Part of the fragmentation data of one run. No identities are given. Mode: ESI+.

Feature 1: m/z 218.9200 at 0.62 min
80.948, 196; 82.945, 999; 90.977, 230

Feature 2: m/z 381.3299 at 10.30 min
95.016, 7; 109.101, 6; 113.017, 9; 129.048, 135; 131.027, 30; 145.043, 181; 147.022, 9; 347.289, 26; 363.320, 77; 365.298, 36; 381.330, 999

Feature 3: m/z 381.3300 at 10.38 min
95.016, 7; 109.101, 7; 113.017, 20; 129.048, 133; 131.027, 24; 145.043, 170; 147.022, 17; 347.288, 18; 363.321, 69; 365.299, 39; 381.330, 999

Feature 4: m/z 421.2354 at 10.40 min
80.948, 18; 90.977, 13; 134.070, 13; 146.982, 190; 177.089, 43; 203.044, 39; 216.924, 13; 221.055, 62; 267.135, 13; 311.162, 16; 321.144, 152; 321.182, 6; 329.172, 38; 421.234, 999

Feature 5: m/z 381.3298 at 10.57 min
95.016, 7; 113.017, 7; 129.048, 135; 131.027, 15; 145.043, 182; 147.022, 9; 347.288, 21; 363.320, 80; 365.299, 40; 381.330, 999

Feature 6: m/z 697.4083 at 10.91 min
94.039, 50; 134.070, 137; 177.089, 686; 192.112, 49; 248.139, 40; 261.146, 999; 273.146, 822; 287.161, 150; 290.148, 377; 291.156, 144; 302.148, 45; 330.180, 101; 637.388, 48; 697.408, 598

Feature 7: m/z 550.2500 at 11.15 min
95.086, 11; 408.501, 12; 421.234, 35; 449.234, 12; 461.234, 18; 463.254, 17; 475.210, 12; 477.225, 131; 490.234, 10; 494.262, 19; 522.259, 66; 532.243, 43; 535.237, 41; 550.255, 999

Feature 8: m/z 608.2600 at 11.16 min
97.953, 12; 475.217, 14; 476.212, 100; 488.216, 19; 502.232, 56; 503.244, 101; 547.230, 14; 548.237, 398; 549.247, 142; 608.259, 999

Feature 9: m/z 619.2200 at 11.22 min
443.224, 92; 457.203, 105; 471.219, 129; 472.226, 599; 473.198, 58; 486.204, 38; 487.214, 161; 488.221, 185; 497.197, 192; 498.206, 131; 515.208, 85; 532.211, 654; 559.198, 93; 619.220, 999

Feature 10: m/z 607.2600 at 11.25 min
474.245, 57; 475.210, 53; 483.222, 42; 485.237, 14; 487.211, 69; 501.230, 88; 502.234, 74; 513.231, 39; 529.225, 114; 539.210, 29; 547.235, 57; 561.251, 29; 589.245, 243; 607.256, 999

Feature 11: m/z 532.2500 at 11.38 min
458.249, 31; 459.258, 32; 461.193, 148; 475.210, 155; 476.220, 485; 485.195, 80; 487.250, 93; 489.230, 69; 499.213, 409; 504.252, 203; 513.231, 42; 514.237, 936; 515.245, 121; 532.247, 999

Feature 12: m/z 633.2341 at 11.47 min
109.102, 44; 142.077, 36; 151.112, 57; 248.944, 38; 303.233, 262; 313.275, 50; 497.200, 77; 498.205, 999; 530.228, 76; 600.196, 43; 605.239, 75; 612.666, 46; 633.237, 77

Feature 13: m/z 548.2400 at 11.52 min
127.108, 59; 447.217, 99; 475.214, 776; 487.206, 71; 488.219, 74; 502.231, 595; 520.242, 90; 548.239, 999

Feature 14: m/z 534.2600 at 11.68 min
433.239, 119; 434.248, 15; 447.217, 100; 461.234, 310; 462.232, 24; 475.248, 13; 504.253, 12; 506.264, 16; 519.239, 44; 534.261, 999

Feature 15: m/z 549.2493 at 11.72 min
262.252, 198; 276.268, 142; 422.242, 122; 437.231, 317; 438.237, 441; 465.229, 132; 466.231, 938; 478.272, 232; 491.240, 106; 493.219, 287; 494.225, 999; 504.246, 91; 506.264, 641; 522.256, 203

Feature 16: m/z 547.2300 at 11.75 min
463.212, 373; 475.210, 659; 488.220, 64; 491.247, 103; 501.226, 118; 503.244, 999; 519.239, 970; 547.227, 480

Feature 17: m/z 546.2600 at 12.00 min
447.218, 31; 475.213, 727; 489.229, 87; 490.236, 286; 503.244, 999; 518.268, 53; 546.265, 32

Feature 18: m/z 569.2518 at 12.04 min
537.225, 83; 538.234, 999; 539.242, 141; 569.253, 267

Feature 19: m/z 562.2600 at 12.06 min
460.256, 38; 487.215, 40; 488.253, 534; 491.207, 323; 502.237, 293; 503.246, 336; 506.229, 90; 516.248, 999; 519.242, 32; 534.262, 353; 562.254, 545

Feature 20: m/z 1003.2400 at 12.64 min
91.057, 528; 92.057, 65; 167.056, 177; 285.009, 94; 287.007, 65; 299.062, 176; 300.061, 97; 301.058, 85; 357.068, 233; 358.068, 197; 359.028, 87; 360.027, 70; 361.027, 169; 1003.244, 999

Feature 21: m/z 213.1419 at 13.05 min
88.076, 14; 113.017, 17; 129.048, 207; 131.027, 51; 145.043, 350; 147.022, 26; 179.100, 70; 195.131, 215; 197.110, 100; 213.142, 999

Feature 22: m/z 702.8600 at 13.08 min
90.977, 306; 158.964, 433; 226.952, 999; 294.938, 59; 362.927, 202; 430.914, 49

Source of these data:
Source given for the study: environmental samples
Instrument: Q Exactive
Sample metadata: method: C18 reverse phase, positive ESI, Q Exactive; material: seawater dissolved organic matter; extract: PPL solid-phase extraction, methanol elution
Project: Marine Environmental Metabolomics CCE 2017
